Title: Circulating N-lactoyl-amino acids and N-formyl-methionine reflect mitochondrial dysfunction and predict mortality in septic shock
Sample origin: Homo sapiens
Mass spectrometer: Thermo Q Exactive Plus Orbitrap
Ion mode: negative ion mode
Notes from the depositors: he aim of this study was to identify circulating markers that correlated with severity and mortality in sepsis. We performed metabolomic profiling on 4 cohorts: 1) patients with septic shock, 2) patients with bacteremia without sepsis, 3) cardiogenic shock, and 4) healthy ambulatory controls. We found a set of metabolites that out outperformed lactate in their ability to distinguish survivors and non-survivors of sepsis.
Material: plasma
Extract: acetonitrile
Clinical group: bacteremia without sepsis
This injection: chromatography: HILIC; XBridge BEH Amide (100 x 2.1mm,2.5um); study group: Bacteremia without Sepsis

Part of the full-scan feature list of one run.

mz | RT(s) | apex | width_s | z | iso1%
246.981 | 303 | 2.0e5 | 12 | - | -
263.012 | 303 | 1.9e5 | 8 | - | -
506.151 | 303 | 1.7e5 | 8 | - | -
221.038 | 303 | 1.3e5 | 12 | - | -
332.166 | 303 | 1.2e5 | 7 | - | -
512.171 | 303 | 1.2e5 | 9 | - | -
108.029 | 303 | 1.1e5 | 13 | - | -
178.072 | 303 | 9.3e4 | 24 | - | -
247.068 | 303 | 8.9e4 | 6 | - | -
238.030 | 303 | 8.1e4 | 15 | - | -
156.012 | 303 | 7.8e4 | 56 | - | -
192.088 | 303 | 7.7e4 | 26 | - | -
410.987 | 303 | 7.5e4 | 6 | - | -
243.124 | 303 | 7.2e4 | 5 | - | -
124.053 | 303 | 6.4e4 | 14 | - | -
335.084 | 303 | 6.3e4 | 7 | - | -
278.118 | 304 | 4.4e5 | 10 | - | -
215.043 | 304 | 4.1e5 | 15 | - | -
364.162 | 304 | 3.9e5 | 9 | 1 | 34
163.025 | 304 | 3.8e5 | 24 | - | -
356.158 | 304 | 3.4e5 | 5 | - | -
275.108 | 304 | 3.3e5 | 12 | - | -
110.045 | 304 | 2.7e5 | 12 | - | -
270.092 | 304 | 2.3e5 | 10 | - | -
135.048 | 304 | 2.3e5 | 3 | - | -
264.072 | 304 | 1.9e5 | 9 | - | -
302.155 | 304 | 1.8e5 | 7 | - | -
292.140 | 304 | 1.6e5 | 14 | - | -
185.057 | 304 | 1.6e5 | 9 | - | -
132.067 | 304 | 1.5e5 | 5 | - | -
113.019 | 304 | 1.4e5 | 7 | - | -
126.028 | 304 | 1.3e5 | 12 | - | -
165.019 | 304 | 1.1e5 | 21 | - | -
217.048 | 304 | 1.1e5 | 7 | - | -
217.019 | 304 | 1.1e5 | 7 | - | -
320.997 | 304 | 1.1e5 | 7 | - | -
195.051 | 304 | 9.3e4 | 20 | - | -
112.040 | 304 | 7.8e4 | 19 | - | -
215.016 | 304 | 6.7e4 | 9 | - | -
225.062 | 306 | 4.9e5 | 12 | - | -
185.067 | 306 | 4.6e5 | 7 | - | -
272.098 | 306 | 4.2e5 | 12 | - | -
269.088 | 306 | 3.9e5 | 12 | - | -
94.039 | 306 | 2.9e5 | 13 | - | -
179.067 | 306 | 2.5e5 | 12 | - | -
185.087 | 306 | 2.1e5 | 12 | - | -
118.037 | 306 | 1.7e5 | 7 | - | -
219.046 | 306 | 1.7e5 | 6 | - | -
293.176 | 306 | 1.6e5 | 24 | - | -
161.052 | 306 | 1.3e5 | 5 | - | -
133.051 | 306 | 1.3e5 | 7 | - | -
312.094 | 306 | 1.2e5 | 10 | - | -
215.138 | 306 | 9.8e4 | 14 | - | -
277.033 | 306 | 8.9e4 | 10 | - | -
118.047 | 306 | 8.5e4 | 9 | - | -
224.023 | 306 | 8.1e4 | 15 | - | -
221.162 | 306 | 8.0e4 | 18 | - | -
143.046 | 306 | 6.5e4 | 14 | - | -
214.998 | 306 | 6.2e4 | 14 | - | -
491.729 | 307 | 6.8e5 | 6 | 2 | 75
299.098 | 307 | 6.5e5 | 6 | - | -
305.118 | 307 | 5.7e5 | 6 | - | -
497.749 | 307 | 5.4e5 | 6 | - | -
495.241 | 307 | 4.2e5 | 7 | 2 | 58
327.100 | 307 | 2.3e5 | 16 | - | -
121.039 | 307 | 1.5e5 | 13 | - | -
313.104 | 307 | 1.2e5 | 13 | - | -
91.004 | 307 | 1.2e5 | 13 | - | -
119.040 | 307 | 1.2e5 | 7 | - | -
213.985 | 307 | 1.1e5 | 5 | - | -
204.970 | 307 | 8.6e4 | 11 | - | -
334.127 | 307 | 7.9e4 | 7 | - | -
243.135 | 307 | 7.9e4 | 12 | - | -
154.037 | 307 | 6.4e4 | 15 | - | -
624.339 | 308 | 6.8e5 | 6 | 1 | 37
114.020 | 308 | 5.5e5 | 10 | - | -
237.091 | 308 | 4.1e5 | 10 | - | -
407.096 | 308 | 3.6e5 | 14 | - | -
342.123 | 308 | 3.5e5 | 5 | - | -
348.143 | 308 | 3.5e5 | 6 | - | -
196.073 | 308 | 3.1e5 | 5 | - | -
145.062 | 308 | 3.0e5 | 16 | - | -
88.041 | 308 | 2.2e5 | 6 | - | -
184.991 | 308 | 1.9e5 | 12 | - | -
413.116 | 308 | 1.8e5 | 10 | - | -
377.146 | 308 | 1.7e5 | 16 | - | -
498.251 | 308 | 1.5e5 | 6 | - | -
214.927 | 308 | 1.3e5 | 16 | - | -
383.065 | 308 | 1.2e5 | 14 | - | -
340.125 | 308 | 1.1e5 | 12 | - | -
220.942 | 308 | 8.9e4 | 19 | - | -
225.027 | 308 | 8.3e4 | 9 | - | -
157.037 | 308 | 8.0e4 | 20 | - | -
350.155 | 308 | 8.0e4 | 7 | - | -
70.994 | 308 | 7.8e4 | 10 | - | -
138.056 | 308 | 7.0e4 | 8 | - | -
311.110 | 309 | 3.5e5 | 5 | - | -
173.057 | 309 | 3.2e5 | 12 | - | -
192.045 | 309 | 3.1e5 | 5 | - | -
171.066 | 309 | 3.1e5 | 6 | - | -
